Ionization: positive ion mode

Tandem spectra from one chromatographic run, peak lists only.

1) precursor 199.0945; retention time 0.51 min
m/z 110.0565  77 | 133.0173  56 | 137.0620  56 | 141.0678  59 | 143.0031  130 | 143.0638  59 | 163.0735  56 | 173.0514  56 | 180.0918  72 | 180.1142  54 | 181.0522  142 | 183.1425  61 | 189.0098  54 | 199.0926  999.

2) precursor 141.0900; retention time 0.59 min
m/z 83.0490  51 | 95.0519  211 | 97.0640  999 | 98.0705  46 | 99.0800  62 | 112.9659  57 | 113.0611  49 | 113.0958  62 | 114.9699  57 | 122.0419  111 | 123.0834  54 | 126.0268  78 | 139.0338  76 | 141.0910  475.

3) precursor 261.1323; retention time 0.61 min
m/z 115.0396  64 | 139.0830  120 | 147.0823  75 | 155.0680  128 | 181.0865  64 | 201.1222  81 | 207.1323  61 | 216.0634  64 | 221.0838  61 | 225.0614  89 | 239.0613  75 | 243.1315  72 | 252.9975  75 | 261.1327  999.

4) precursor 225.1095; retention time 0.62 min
m/z 108.0703  85 | 132.0766  95 | 134.0978  95 | 143.0839  85 | 164.0720  82 | 173.0479  85 | 176.0690  102 | 180.0631  85 | 203.0592  153 | 207.1063  126 | 207.1430  105 | 209.0744  95 | 209.1004  126 | 225.1091  999.

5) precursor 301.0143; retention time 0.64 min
m/z 157.0867  90 | 167.2007  47 | 184.0814  50 | 185.0812  254 | 186.0892  605 | 187.0922  123 | 219.0425  39 | 221.0594  999 | 222.0455  57 | 223.0605  166 | 249.0364  41 | 283.1514  61 | 299.1435  107 | 301.0179  74.

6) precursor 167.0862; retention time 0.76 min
m/z 84.9540  681 | 97.0275  590 | 107.0537  567 | 109.0657  613 | 119.0419  613 | 123.0419  771 | 125.0618  999 | 128.0428  590 | 132.0042  726 | 133.0487  771 | 137.0562  590 | 143.1054  703 | 152.0497  590 | 158.0416  771.

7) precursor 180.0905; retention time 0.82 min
m/z 118.0468  253 | 123.0764  95 | 125.0841  72 | 127.0087  101 | 127.0492  140 | 135.0543  101 | 144.0594  86 | 151.0741  98 | 153.0587  72 | 168.0551  83 | 170.0105  75 | 171.0850  999 | 177.0727  89 | 180.0929  710.

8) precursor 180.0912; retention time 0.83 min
m/z 95.0461  51 | 97.0992  50 | 100.0317  70 | 118.0468  55 | 127.0512  263 | 129.0446  72 | 135.0831  59 | 143.1087  86 | 161.0085  48 | 167.0802  44 | 171.0864  999 | 171.2236  62 | 178.0914  51 | 180.0904  689.

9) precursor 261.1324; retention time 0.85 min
m/z 86.0977  25 | 118.0450  46 | 125.0939  58 | 143.1062  79 | 171.0865  213 | 172.0910  24 | 180.0933  340 | 191.0683  25 | 199.0664  37 | 215.0599  35 | 217.0760  124 | 239.0840  27 | 243.1359  31 | 261.1309  999.

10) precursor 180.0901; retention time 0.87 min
m/z 93.0747  35 | 100.0347  40 | 103.0752  36 | 118.0532  55 | 124.0470  38 | 125.1006  54 | 125.1194  54 | 127.0501  155 | 143.1079  54 | 151.0724  107 | 162.0753  84 | 168.0865  57 | 171.0851  999 | 180.0891  591.

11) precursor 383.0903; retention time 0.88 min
m/z 146.0611  105 | 163.0644  130 | 177.0681  99 | 181.0842  148 | 183.0932  130 | 199.0943  96 | 216.1058  93 | 223.0913  170 | 225.0807  114 | 225.1094  353 | 281.7087  102 | 309.1476  111 | 321.0650  121 | 383.0946  999.

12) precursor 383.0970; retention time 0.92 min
m/z 143.1037  64 | 181.0825  153 | 183.0985  210 | 183.9502  74 | 189.0234  77 | 195.0622  153 | 213.0972  92 | 217.0742  94 | 221.0782  99 | 223.0894  94 | 225.1101  361 | 289.1059  92 | 290.0018  84 | 383.0933  999.
